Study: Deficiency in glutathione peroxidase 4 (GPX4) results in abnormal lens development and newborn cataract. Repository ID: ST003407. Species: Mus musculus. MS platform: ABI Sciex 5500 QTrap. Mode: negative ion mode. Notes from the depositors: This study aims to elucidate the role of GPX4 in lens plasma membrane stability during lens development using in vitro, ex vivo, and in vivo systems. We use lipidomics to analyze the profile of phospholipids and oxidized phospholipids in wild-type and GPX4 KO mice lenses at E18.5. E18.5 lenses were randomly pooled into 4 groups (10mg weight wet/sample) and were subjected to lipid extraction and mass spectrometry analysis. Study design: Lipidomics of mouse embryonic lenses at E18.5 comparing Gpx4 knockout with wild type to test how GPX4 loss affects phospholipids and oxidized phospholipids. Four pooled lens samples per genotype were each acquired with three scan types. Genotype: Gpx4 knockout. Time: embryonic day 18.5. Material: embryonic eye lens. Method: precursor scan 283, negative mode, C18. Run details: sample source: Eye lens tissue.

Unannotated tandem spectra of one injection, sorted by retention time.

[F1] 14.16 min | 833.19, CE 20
{281.20, 537}|{281.38, 1029}|{282.25, 2214}|{283.26, 1677}|{284.27, 626}|{298.90, 470}|{309.31, 4050}|{310.29, 3735}|{310.59, 403}|{335.05, 336}|{349.12, 291}|{369.23, 358}|{491.21, 313}|{508.24, 1969}|{508.79, 336}|{509.29, 3311}|{534.21, 425}|{549.02, 425}|{555.96, 358}|{608.95, 313}|{772.43, 1790}|{773.45, 10000}

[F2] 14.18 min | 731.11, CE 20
{347.04, 4285}|{356.45, 5356}|{404.88, 3572}|{434.91, 3215}|{457.84, 2142}|{460.85, 3215}|{462.93, 4285}|{464.95, 5356}|{492.23, 10000}|{493.24, 8569}|{505.00, 3215}|{522.95, 6431}|{526.86, 4644}|{544.93, 3572}|{546.88, 1786}|{548.82, 2142}|{566.80, 7500}|{630.96, 6787}|{670.84, 1786}|{670.99, 7144}|{671.39, 2856}|{690.84, 2142}

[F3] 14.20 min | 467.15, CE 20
{198.95, 695}|{301.01, 1390}|{302.99, 3840}|{311.03, 1490}|{319.03, 3113}|{323.04, 7783}|{338.95, 2615}|{340.95, 1192}|{343.00, 4204}|{347.01, 1523}|{358.99, 1523}|{361.05, 1722}|{363.02, 2384}|{366.94, 1357}|{381.00, 795}|{383.00, 795}|{386.98, 2915}|{406.92, 2318}|{426.90, 1688}|{446.91, 2815}|{466.93, 10000}|{467.34, 3445}

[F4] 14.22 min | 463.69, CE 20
{299.06, 1044}|{302.01, 1130}|{314.99, 870}|{320.04, 870}|{324.01, 1478}|{330.00, 1826}|{336.06, 1652}|{342.07, 870}|{348.03, 1130}|{356.08, 1218}|{357.95, 1044}|{362.95, 2610}|{363.99, 1740}|{376.95, 1044}|{377.92, 1305}|{381.95, 1305}|{383.99, 1392}|{404.00, 4348}|{423.92, 3652}|{443.94, 4260}|{463.33, 1392}|{463.94, 10000}

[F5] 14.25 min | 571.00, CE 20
{319.07, 1318}|{341.04, 1626}|{346.97, 1516}|{358.97, 1274}|{386.95, 2175}|{406.99, 1692}|{418.90, 2307}|{423.04, 1143}|{426.93, 1406}|{430.95, 1758}|{444.98, 1362}|{446.94, 1978}|{450.90, 3142}|{465.21, 1165}|{467.00, 1582}|{470.90, 2439}|{490.98, 5010}|{510.92, 2351}|{525.42, 1165}|{530.92, 3384}|{550.94, 4197}|{570.93, 10000}

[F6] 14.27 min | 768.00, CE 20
{255.23, 9028}|{303.22, 2917}|{304.22, 6387}|{305.19, 4583}|{314.98, 3333}|{333.30, 3333}|{398.03, 3057}|{404.05, 2917}|{410.95, 2917}|{412.89, 3472}|{437.95, 5835}|{457.95, 3333}|{464.03, 3472}|{567.99, 3889}|{607.83, 5000}|{627.86, 5835}|{687.95, 4028}|{707.85, 2917}|{718.39, 4028}|{728.00, 3611}|{748.04, 3750}|{767.91, 10000}

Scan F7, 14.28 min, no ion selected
{406.20, 3555}|{408.00, 667}|{451.64, 3777}|{687.75, 3333}|{728.36, 1111}|{746.31, 9111}|{767.47, 4888}|{806.96, 9111}|{824.12, 1333}|{833.95, 10000}|{979.60, 2666}

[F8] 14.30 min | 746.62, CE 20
{255.20, 10000}|{283.26, 3560}|{326.92, 833}|{327.88, 909}|{356.88, 1515}|{373.92, 1212}|{419.35, 909}|{454.95, 1666}|{461.08, 1666}|{469.93, 1061}|{502.93, 2424}|{508.22, 5078}|{516.88, 1666}|{524.80, 909}|{543.03, 1212}|{562.99, 1061}|{586.94, 1136}|{623.01, 1364}|{646.94, 2803}|{686.89, 1136}|{746.42, 7803}|{746.83, 3484}

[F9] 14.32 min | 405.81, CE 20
{254.10, 366}|{260.00, 732}|{262.04, 406}|{274.01, 447}|{276.05, 691}|{282.15, 854}|{297.98, 651}|{300.02, 447}|{306.00, 1382}|{316.96, 406}|{318.05, 4634}|{321.16, 366}|{325.97, 1219}|{327.91, 406}|{342.01, 406}|{344.09, 2683}|{346.00, 3618}|{360.11, 3779}|{366.03, 2114}|{385.99, 3333}|{388.27, 488}|{406.02, 10000}

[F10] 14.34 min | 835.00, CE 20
{281.24, 1428}|{282.24, 1761}|{283.21, 1476}|{309.25, 2333}|{310.32, 2428}|{372.97, 1523}|{454.96, 1761}|{504.01, 1523}|{504.96, 1571}|{509.25, 1714}|{546.93, 1809}|{570.94, 1952}|{582.94, 1571}|{590.92, 1904}|{609.00, 1523}|{611.07, 2000}|{694.95, 1952}|{714.92, 1809}|{774.49, 10000}|{775.44, 3428}|{814.89, 2000}|{834.86, 2571}

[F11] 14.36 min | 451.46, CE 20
{239.15, 1316}|{287.03, 1184}|{304.96, 1492}|{307.01, 3027}|{307.91, 1930}|{323.96, 1360}|{326.96, 2280}|{328.04, 2896}|{330.98, 1184}|{345.95, 1096}|{363.97, 1272}|{370.99, 2983}|{371.99, 1886}|{387.25, 2720}|{390.97, 3071}|{391.98, 1666}|{405.24, 10000}|{410.97, 1228}|{411.97, 1184}|{431.04, 4211}|{431.91, 4080}|{451.30, 2062}

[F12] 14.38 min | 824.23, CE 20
{255.22, 2471}|{281.25, 1120}|{299.15, 927}|{309.22, 1390}|{333.27, 695}|{361.29, 811}|{395.08, 927}|{417.05, 695}|{462.95, 618}|{480.22, 2317}|{553.88, 772}|{555.92, 695}|{577.95, 618}|{617.98, 1274}|{639.93, 1660}|{703.92, 695}|{718.40, 10000}|{772.45, 1390}|{774.45, 1158}|{803.92, 695}|{823.92, 1312}|{824.44, 1312}

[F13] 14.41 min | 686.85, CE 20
{416.98, 1615}|{420.89, 1497}|{442.95, 1331}|{446.94, 1188}|{451.03, 1876}|{456.93, 1259}|{463.09, 1212}|{482.95, 1520}|{500.96, 1567}|{502.92, 2756}|{522.97, 1544}|{526.93, 1544}|{540.92, 1331}|{542.97, 1544}|{546.90, 2042}|{566.89, 1876}|{586.93, 3135}|{606.89, 1733}|{626.90, 3516}|{646.90, 2019}|{666.90, 2257}|{686.90, 10000}

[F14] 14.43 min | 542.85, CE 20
{307.04, 1339}|{319.01, 2964}|{338.99, 2839}|{352.98, 1589}|{358.99, 3767}|{363.05, 1285}|{372.96, 1357}|{377.00, 1678}|{378.96, 3767}|{395.01, 1428}|{398.95, 2375}|{414.92, 1697}|{419.00, 2214}|{422.96, 2214}|{436.92, 1803}|{438.87, 1608}|{442.96, 2500}|{462.92, 2250}|{482.94, 3162}|{502.92, 4697}|{522.90, 3999}|{542.94, 10000}

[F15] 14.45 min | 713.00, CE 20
{353.00, 1478}|{382.99, 2217}|{384.91, 1522}|{420.90, 2869}|{424.91, 1609}|{428.95, 1870}|{438.91, 1782}|{458.95, 1782}|{464.94, 1782}|{488.86, 2391}|{506.90, 2130}|{508.95, 1957}|{512.97, 1826}|{528.92, 2130}|{546.96, 1913}|{572.90, 2174}|{588.91, 1522}|{612.96, 2347}|{632.91, 2651}|{672.89, 1913}|{692.90, 3999}|{712.95, 10000}

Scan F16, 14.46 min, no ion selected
{426.12, 1250}|{438.00, 1875}|{452.23, 4583}|{483.00, 1875}|{745.22, 2917}|{773.20, 833}|{807.00, 10000}|{833.34, 4375}

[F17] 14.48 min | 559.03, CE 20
{302.97, 1622}|{305.01, 1329}|{329.03, 1329}|{354.99, 2394}|{361.00, 1383}|{365.03, 1489}|{372.97, 1410}|{393.03, 1462}|{394.95, 2500}|{410.94, 1462}|{412.93, 1437}|{414.96, 2473}|{432.92, 1595}|{434.96, 2261}|{438.90, 1995}|{450.92, 1835}|{458.92, 2766}|{478.92, 3804}|{498.96, 2500}|{518.91, 2340}|{538.94, 3962}|{558.92, 10000}

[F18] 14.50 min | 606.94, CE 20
{323.01, 2612}|{356.91, 3018}|{358.98, 3333}|{363.03, 7251}|{377.03, 3018}|{380.99, 3918}|{382.96, 5317}|{398.95, 2207}|{402.97, 6309}|{415.04, 2252}|{422.91, 3333}|{442.96, 3198}|{466.93, 3379}|{482.92, 3918}|{486.95, 4819}|{506.91, 4055}|{526.91, 4099}|{546.96, 4143}|{566.91, 6396}|{586.91, 9097}|{606.90, 10000}|{607.13, 3333}

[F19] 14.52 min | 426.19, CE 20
{186.10, 769}|{242.14, 812}|{297.96, 1880}|{301.92, 513}|{302.11, 940}|{303.06, 641}|{306.00, 940}|{314.08, 1025}|{318.00, 2350}|{321.90, 897}|{326.01, 3162}|{337.92, 555}|{340.02, 2094}|{342.02, 1025}|{346.06, 2350}|{357.98, 598}|{365.96, 3889}|{385.94, 3760}|{398.06, 684}|{405.97, 4146}|{408.01, 1111}|{425.98, 10000}

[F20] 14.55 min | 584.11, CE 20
{320.05, 1555}|{354.01, 1908}|{356.95, 2756}|{360.01, 2085}|{372.04, 1731}|{376.09, 1802}|{379.97, 4453}|{399.96, 3357}|{404.00, 1661}|{415.92, 2050}|{419.95, 2120}|{439.95, 2544}|{443.96, 2581}|{459.92, 1731}|{463.93, 3887}|{483.98, 1696}|{503.95, 2581}|{523.94, 4382}|{538.45, 1555}|{543.94, 4912}|{563.87, 4875}|{583.93, 10000}

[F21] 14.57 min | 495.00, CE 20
{304.99, 1083}|{311.03, 1598}|{323.03, 1366}|{327.01, 2062}|{331.00, 3711}|{338.95, 1315}|{344.99, 1212}|{350.99, 2551}|{354.98, 1985}|{366.99, 2036}|{368.98, 2397}|{370.97, 3223}|{374.99, 1675}|{390.94, 2527}|{394.93, 2834}|{406.95, 1495}|{414.95, 2191}|{434.96, 4099}|{454.92, 2861}|{474.96, 3479}|{494.91, 10000}|{495.35, 2010}

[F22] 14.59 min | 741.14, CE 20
{349.03, 7041}|{386.93, 2698}|{392.95, 2830}|{425.94, 2896}|{457.00, 2566}|{462.98, 2961}|{476.99, 2896}|{494.96, 4934}|{516.97, 4604}|{534.98, 2764}|{536.95, 4802}|{540.92, 3882}|{574.92, 2764}|{576.95, 3027}|{580.95, 3157}|{620.93, 4014}|{636.96, 4014}|{660.91, 5396}|{680.90, 4080}|{700.96, 3684}|{720.89, 4934}|{740.87, 10000}

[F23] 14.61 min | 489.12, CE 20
{300.99, 2212}|{305.03, 2949}|{309.05, 1416}|{316.97, 1151}|{325.12, 2212}|{340.98, 974}|{345.00, 2595}|{349.03, 1799}|{359.07, 767}|{361.02, 914}|{362.96, 1622}|{364.94, 1829}|{369.09, 826}|{380.96, 1062}|{389.00, 2419}|{408.92, 2272}|{421.03, 767}|{428.93, 4160}|{448.94, 3953}|{468.93, 3745}|{488.95, 10000}|{489.29, 1799}

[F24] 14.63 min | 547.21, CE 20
{219.00, 1887}|{267.16, 1807}|{315.00, 1687}|{317.01, 3574}|{323.00, 2971}|{342.98, 5020}|{358.93, 1687}|{362.97, 3613}|{382.95, 3855}|{390.95, 1807}|{402.97, 3252}|{406.94, 3374}|{420.99, 2289}|{422.97, 2651}|{426.94, 3655}|{438.89, 2008}|{446.90, 2490}|{466.96, 4136}|{486.93, 5420}|{506.90, 4619}|{526.93, 4900}|{546.94, 10000}

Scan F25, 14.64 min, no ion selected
{415.36, 1163}|{434.50, 7676}|{492.71, 698}|{503.40, 1395}|{595.56, 4187}|{727.50, 2791}|{746.71, 2791}|{762.75, 1860}|{772.52, 4651}|{791.00, 2791}|{807.28, 10000}

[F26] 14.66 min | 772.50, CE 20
{255.26, 509}|{281.25, 6294}|{283.24, 1343}|{309.27, 8887}|{311.29, 1065}|{315.15, 417}|{337.28, 1343}|{343.09, 972}|{366.95, 463}|{458.91, 648}|{462.21, 555}|{467.97, 463}|{478.93, 648}|{482.96, 463}|{508.25, 1898}|{586.88, 1805}|{588.90, 1204}|{632.87, 555}|{712.94, 1204}|{732.84, 509}|{772.47, 10000}|{772.75, 2361}

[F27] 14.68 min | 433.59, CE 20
{113.08, 1334}|{172.14, 6266}|{214.16, 6667}|{234.03, 1067}|{270.00, 1067}|{286.00, 1601}|{289.95, 3201}|{299.96, 3201}|{307.95, 3468}|{328.97, 1200}|{330.04, 2400}|{334.00, 5200}|{348.90, 2000}|{353.95, 5069}|{354.12, 1200}|{365.96, 3600}|{373.91, 2667}|{393.96, 3468}|{405.22, 1334}|{412.89, 2000}|{413.98, 5865}|{433.94, 10000}

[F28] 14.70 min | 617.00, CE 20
{324.99, 1714}|{365.02, 3396}|{372.99, 2118}|{392.95, 1714}|{408.96, 1714}|{412.95, 2180}|{422.93, 1682}|{430.99, 1993}|{432.93, 2056}|{452.93, 3831}|{468.91, 2399}|{470.98, 2025}|{472.95, 2242}|{476.95, 1993}|{488.97, 1776}|{496.99, 1963}|{516.95, 2399}|{536.90, 2742}|{556.97, 4175}|{576.91, 3022}|{596.99, 3831}|{616.94, 10000}

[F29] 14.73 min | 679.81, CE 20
{298.10, 2159}|{324.05, 1680}|{370.09, 1760}|{405.98, 1840}|{415.94, 1920}|{435.89, 2561}|{439.93, 2000}|{447.94, 3359}|{455.94, 3521}|{467.91, 2400}|{475.99, 1760}|{495.88, 2720}|{515.90, 2080}|{519.91, 1920}|{559.91, 4961}|{560.40, 3359}|{580.05, 1600}|{599.89, 4480}|{619.85, 4319}|{639.89, 2881}|{659.92, 2881}|{680.00, 10000}

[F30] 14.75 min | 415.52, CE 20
{251.05, 1957}|{292.03, 1739}|{307.98, 3514}|{312.02, 2899}|{313.05, 1993}|{314.99, 2355}|{316.03, 4313}|{327.24, 1630}|{327.94, 2029}|{328.99, 1920}|{330.01, 2283}|{330.96, 1884}|{332.04, 1812}|{334.97, 2319}|{336.00, 7357}|{354.95, 4531}|{355.97, 10000}|{370.03, 2174}|{371.99, 1848}|{375.03, 1920}|{375.99, 7578}|{395.98, 8447}

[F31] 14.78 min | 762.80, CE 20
{255.21, 2064}|{398.96, 1708}|{405.23, 2419}|{406.25, 1672}|{446.29, 1708}|{462.86, 2064}|{464.23, 2242}|{468.93, 1886}|{514.95, 1743}|{536.94, 1672}|{538.93, 2847}|{558.91, 2384}|{578.95, 2384}|{642.89, 2847}|{662.92, 1921}|{682.90, 2883}|{702.39, 4092}|{702.92, 2739}|{716.44, 6016}|{722.93, 3062}|{742.88, 2064}|{762.93, 10000}

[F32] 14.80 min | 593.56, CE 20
{193.18, 1456}|{305.11, 1241}|{335.90, 1289}|{342.01, 1360}|{345.10, 1074}|{389.99, 1169}|{409.94, 1074}|{428.96, 1766}|{429.99, 1026}|{433.95, 1289}|{449.95, 1074}|{453.01, 859}|{453.93, 931}|{493.18, 836}|{493.94, 1719}|{513.96, 2864}|{533.96, 1432}|{553.95, 1146}|{563.53, 2339}|{573.91, 1814}|{593.47, 10000}|{593.95, 6133}

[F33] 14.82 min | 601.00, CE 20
{357.01, 2000}|{366.97, 1935}|{376.97, 3279}|{388.94, 1672}|{396.96, 3606}|{412.91, 1541}|{416.94, 4329}|{432.98, 1541}|{436.94, 2524}|{440.94, 1443}|{452.91, 1770}|{456.95, 3442}|{458.80, 2000}|{476.93, 3311}|{480.94, 2788}|{496.91, 1476}|{500.98, 3770}|{540.94, 3901}|{560.90, 2688}|{580.92, 5542}|{600.93, 10000}|{601.39, 1606}

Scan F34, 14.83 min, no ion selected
{402.50, 385}|{415.00, 1731}|{426.67, 1538}|{552.25, 2886}|{745.77, 4231}|{773.07, 5962}|{807.22, 2115}|{832.96, 10000}|{890.00, 769}

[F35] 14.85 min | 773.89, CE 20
{281.27, 9775}|{282.25, 3445}|{283.26, 3776}|{309.30, 9775}|{310.32, 5443}|{374.99, 3000}|{404.04, 2666}|{420.93, 2778}|{461.99, 5665}|{464.26, 4001}|{467.98, 2666}|{508.19, 3000}|{509.25, 3111}|{521.93, 3111}|{529.92, 3332}|{556.95, 2666}|{569.94, 3445}|{673.91, 6889}|{693.94, 4110}|{727.81, 2889}|{753.90, 10000}|{773.95, 9775}

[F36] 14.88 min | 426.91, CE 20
{113.00, 538}|{275.04, 1230}|{282.95, 923}|{303.03, 2847}|{307.02, 1102}|{310.94, 1307}|{319.00, 1256}|{323.01, 1384}|{323.20, 1205}|{326.96, 1769}|{338.91, 1230}|{340.97, 948}|{342.97, 1102}|{347.00, 2307}|{359.03, 820}|{366.96, 4487}|{386.95, 2563}|{398.94, 795}|{406.96, 3281}|{407.20, 820}|{409.35, 897}|{426.95, 10000}

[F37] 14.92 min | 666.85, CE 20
{331.08, 2423}|{374.98, 2467}|{392.96, 3569}|{394.94, 2158}|{402.98, 2202}|{412.96, 2114}|{421.01, 2996}|{433.03, 2246}|{442.90, 2423}|{462.92, 2158}|{482.96, 5244}|{502.92, 2644}|{520.90, 1982}|{526.93, 3259}|{542.95, 2202}|{546.97, 2246}|{566.91, 3921}|{586.93, 1982}|{606.90, 5288}|{626.91, 3303}|{646.89, 5200}|{666.94, 10000}

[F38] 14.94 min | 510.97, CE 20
{307.00, 2355}|{310.98, 986}|{327.03, 2123}|{338.97, 1299}|{341.04, 1125}|{342.97, 1450}|{346.98, 3457}|{350.98, 1068}|{364.95, 1914}|{366.97, 3108}|{370.99, 1473}|{384.97, 1461}|{386.95, 2727}|{390.95, 2808}|{407.00, 1322}|{410.92, 3120}|{430.92, 3655}|{446.92, 998}|{450.91, 4583}|{470.95, 4141}|{490.92, 4790}|{510.94, 10000}

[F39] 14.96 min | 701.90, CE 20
{255.19, 1844}|{281.28, 3787}|{310.55, 1942}|{324.15, 1456}|{349.94, 1456}|{384.09, 1554}|{423.05, 1456}|{436.13, 3203}|{437.25, 1554}|{445.03, 1748}|{470.98, 1554}|{497.98, 2622}|{517.86, 2136}|{521.94, 1650}|{537.97, 2233}|{557.95, 1748}|{578.05, 3591}|{581.91, 2622}|{601.90, 2524}|{641.96, 3108}|{661.94, 4661}|{701.91, 10000}

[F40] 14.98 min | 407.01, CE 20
{171.15, 310}|{242.97, 402}|{262.96, 367}|{271.02, 345}|{283.00, 448}|{298.93, 528}|{301.13, 321}|{303.06, 884}|{307.01, 1768}|{316.94, 494}|{318.99, 1906}|{320.98, 643}|{326.97, 1791}|{338.97, 815}|{342.98, 815}|{346.97, 2974}|{347.33, 413}|{358.99, 517}|{361.02, 895}|{366.97, 4856}|{387.06, 4226}|{406.95, 10000}

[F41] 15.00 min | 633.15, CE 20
{301.09, 1855}|{386.94, 1742}|{388.96, 3560}|{390.95, 2122}|{405.00, 1818}|{407.01, 2084}|{408.94, 4622}|{416.96, 1895}|{428.93, 3711}|{444.96, 2159}|{448.90, 5151}|{468.90, 2576}|{484.95, 2615}|{488.94, 1970}|{492.94, 2993}|{512.98, 4470}|{532.89, 2159}|{552.93, 5493}|{572.91, 3333}|{592.90, 3826}|{612.95, 4885}|{632.92, 10000}

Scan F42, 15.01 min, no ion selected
{427.38, 2654}|{746.62, 2654}|{773.40, 6733}|{806.92, 10000}|{833.00, 9795}|{864.00, 1837}

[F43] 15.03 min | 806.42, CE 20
{255.23, 4551}|{255.68, 218}|{282.25, 954}|{283.24, 1417}|{367.07, 381}|{480.24, 572}|{481.30, 218}|{490.25, 735}|{508.27, 4087}|{508.66, 490}|{622.81, 273}|{640.94, 381}|{654.90, 245}|{746.44, 10000}

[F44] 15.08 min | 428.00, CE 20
{276.02, 471}|{281.95, 724}|{284.05, 507}|{300.01, 1678}|{302.05, 1281}|{304.04, 1147}|{307.99, 978}|{316.08, 568}|{320.01, 894}|{322.01, 555}|{323.98, 881}|{328.01, 2742}|{340.03, 761}|{341.95, 966}|{347.97, 2886}|{360.03, 568}|{365.00, 483}|{368.00, 3889}|{382.20, 555}|{387.95, 2791}|{407.95, 5264}|{427.97, 10000}

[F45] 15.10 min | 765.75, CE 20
{255.20, 2749}|{256.27, 1899}|{378.35, 1949}|{389.50, 900}|{413.94, 750}|{420.10, 900}|{429.04, 1500}|{449.19, 2250}|{466.27, 6802}|{467.26, 7651}|{473.01, 1100}|{521.94, 900}|{535.85, 1050}|{562.00, 2100}|{601.89, 1050}|{625.90, 1200}|{645.92, 2000}|{685.89, 2500}|{705.41, 10000}|{719.60, 850}|{745.94, 1600}|{765.93, 4099}

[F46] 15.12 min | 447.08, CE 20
{263.02, 837}|{283.05, 1853}|{301.05, 737}|{303.03, 2032}|{306.94, 1096}|{311.10, 1633}|{317.01, 2769}|{320.95, 1235}|{323.01, 2271}|{327.00, 1952}|{338.94, 1415}|{343.01, 2390}|{346.95, 2830}|{348.99, 1036}|{359.02, 4680}|{366.97, 3447}|{383.02, 737}|{386.95, 2351}|{401.07, 1813}|{406.96, 3625}|{426.92, 3167}|{446.98, 10000}

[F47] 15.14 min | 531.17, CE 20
{307.06, 1503}|{316.99, 1079}|{319.01, 1483}|{327.02, 1599}|{334.99, 983}|{338.99, 1002}|{346.96, 3892}|{357.04, 1002}|{365.03, 1715}|{366.99, 3333}|{382.91, 1137}|{384.92, 1406}|{386.99, 2737}|{390.97, 1079}|{406.91, 1599}|{410.94, 2042}|{430.93, 3159}|{450.91, 2351}|{470.91, 3545}|{490.87, 2678}|{510.92, 3679}|{530.92, 10000}

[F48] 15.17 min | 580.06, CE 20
{325.95, 2583}|{327.97, 1394}|{350.00, 2008}|{355.91, 1353}|{364.02, 1311}|{368.03, 1968}|{375.99, 3196}|{392.01, 1353}|{395.96, 1311}|{401.95, 1311}|{415.98, 1926}|{439.90, 1147}|{451.93, 1188}|{455.96, 1885}|{459.93, 2583}|{476.90, 1476}|{480.00, 1968}|{499.92, 2991}|{519.97, 1844}|{539.90, 2418}|{559.97, 4548}|{579.96, 10000}

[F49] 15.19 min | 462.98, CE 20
{297.19, 637}|{299.01, 2076}|{310.95, 739}|{312.99, 624}|{315.02, 1248}|{317.00, 1783}|{318.95, 2764}|{335.00, 1261}|{337.00, 751}|{339.02, 2089}|{342.96, 1821}|{355.00, 637}|{356.95, 1006}|{359.02, 1516}|{362.96, 1975}|{379.05, 1044}|{382.98, 2013}|{399.03, 649}|{402.96, 2866}|{422.95, 3757}|{442.92, 3516}|{462.95, 10000}

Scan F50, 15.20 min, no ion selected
{414.00, 4038}|{427.58, 5771}|{520.50, 385}|{746.00, 1538}|{774.29, 1731}|{807.09, 3269}|{833.27, 10000}

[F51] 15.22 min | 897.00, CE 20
{346.95, 3721}|{354.96, 4419}|{432.96, 3838}|{471.04, 5117}|{514.05, 5234}|{534.89, 4187}|{552.90, 4419}|{574.98, 3838}|{592.95, 3604}|{604.91, 6162}|{610.90, 9766}|{612.98, 3604}|{632.76, 3721}|{672.85, 4419}|{712.86, 5000}|{736.89, 4187}|{752.95, 8604}|{776.98, 5000}|{836.80, 4768}|{856.88, 4651}|{876.85, 10000}|{896.86, 9883}

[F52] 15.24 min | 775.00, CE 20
{432.93, 4629}|{450.90, 4260}|{453.05, 3240}|{484.94, 3333}|{490.90, 4629}|{500.95, 3333}|{510.99, 5464}|{514.91, 3147}|{530.94, 3147}|{550.95, 8979}|{570.92, 3333}|{589.00, 3333}|{590.92, 4722}|{610.92, 6943}|{634.87, 3889}|{654.96, 3333}|{674.84, 3147}|{694.87, 3333}|{714.89, 6021}|{715.41, 7686}|{734.82, 4907}|{774.85, 10000}

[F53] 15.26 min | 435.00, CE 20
{268.94, 345}|{283.04, 563}|{290.99, 336}|{303.00, 370}|{305.07, 328}|{306.97, 387}|{308.94, 378}|{311.00, 933}|{316.96, 420}|{329.04, 765}|{330.99, 1068}|{335.00, 1848}|{348.96, 681}|{350.99, 370}|{354.97, 1285}|{366.97, 706}|{371.05, 471}|{374.98, 2142}|{394.93, 2051}|{407.05, 529}|{414.93, 2488}|{434.98, 10000}

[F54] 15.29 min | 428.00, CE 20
{260.01, 464}|{300.05, 812}|{302.02, 1246}|{304.00, 1232}|{308.05, 1276}|{320.00, 855}|{321.97, 435}|{323.99, 928}|{325.99, 464}|{328.08, 638}|{331.94, 464}|{340.04, 1116}|{341.99, 710}|{344.01, 1188}|{344.99, 609}|{348.00, 1609}|{359.97, 623}|{363.95, 580}|{367.98, 3276}|{387.95, 2739}|{407.95, 4478}|{427.97, 10000}

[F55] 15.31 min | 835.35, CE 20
{282.23, 1383}|{283.28, 2874}|{311.32, 10000}|{311.83, 1489}|{312.31, 8882}|{312.81, 2394}|{327.09, 1437}|{365.10, 1437}|{419.16, 1649}|{438.25, 1329}|{507.17, 1755}|{509.20, 2554}|{514.98, 1968}|{530.90, 1915}|{550.95, 3352}|{586.99, 2021}|{588.89, 2712}|{590.96, 1543}|{666.95, 1915}|{775.45, 7183}|{814.73, 2340}|{835.38, 1649}

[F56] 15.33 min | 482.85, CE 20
{269.04, 956}|{290.95, 931}|{298.92, 2279}|{309.05, 1127}|{317.00, 1348}|{319.00, 2966}|{330.94, 1005}|{338.94, 2622}|{339.12, 1152}|{343.04, 1030}|{358.94, 4070}|{363.05, 1863}|{376.96, 1887}|{378.95, 1372}|{379.14, 1103}|{382.92, 2206}|{402.99, 3823}|{419.04, 1642}|{422.95, 3555}|{442.97, 2942}|{462.89, 2622}|{482.93, 10000}

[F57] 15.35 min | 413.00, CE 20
{113.05, 1471}|{217.00, 660}|{240.94, 841}|{268.98, 555}|{273.02, 721}|{288.97, 721}|{301.05, 601}|{305.01, 630}|{306.98, 2028}|{308.99, 916}|{313.00, 2192}|{315.03, 676}|{324.99, 961}|{328.96, 1156}|{333.00, 3079}|{345.00, 931}|{349.12, 646}|{353.00, 3259}|{372.96, 4189}|{392.95, 3828}|{393.15, 630}|{412.95, 10000}

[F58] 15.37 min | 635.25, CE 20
{315.01, 2908}|{380.97, 2673}|{383.06, 3257}|{391.00, 3430}|{402.92, 2732}|{410.96, 5234}|{426.91, 3140}|{430.99, 5293}|{450.98, 4360}|{466.89, 2673}|{470.98, 4941}|{474.94, 3257}|{490.90, 3198}|{510.98, 3430}|{514.94, 3662}|{534.96, 3081}|{554.92, 4709}|{574.87, 5000}|{594.91, 6514}|{614.91, 6338}|{634.89, 10000}|{635.45, 7095}

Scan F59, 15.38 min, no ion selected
{430.60, 2000}|{447.71, 2000}|{498.00, 1333}|{582.00, 3000}|{702.00, 10000}|{721.00, 3000}|{745.00, 1333}|{807.15, 5000}|{833.09, 5332}|{843.15, 1666}

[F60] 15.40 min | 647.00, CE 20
{313.09, 1534}|{359.01, 1428}|{389.03, 1879}|{402.96, 1403}|{422.96, 2646}|{438.96, 1428}|{440.95, 1852}|{442.90, 2487}|{462.95, 3174}|{466.98, 1376}|{481.04, 1508}|{482.98, 3281}|{486.93, 1825}|{500.87, 1614}|{506.93, 2328}|{526.90, 2117}|{546.93, 2566}|{566.89, 3333}|{586.90, 2037}|{606.89, 3015}|{626.93, 5078}|{646.94, 10000}
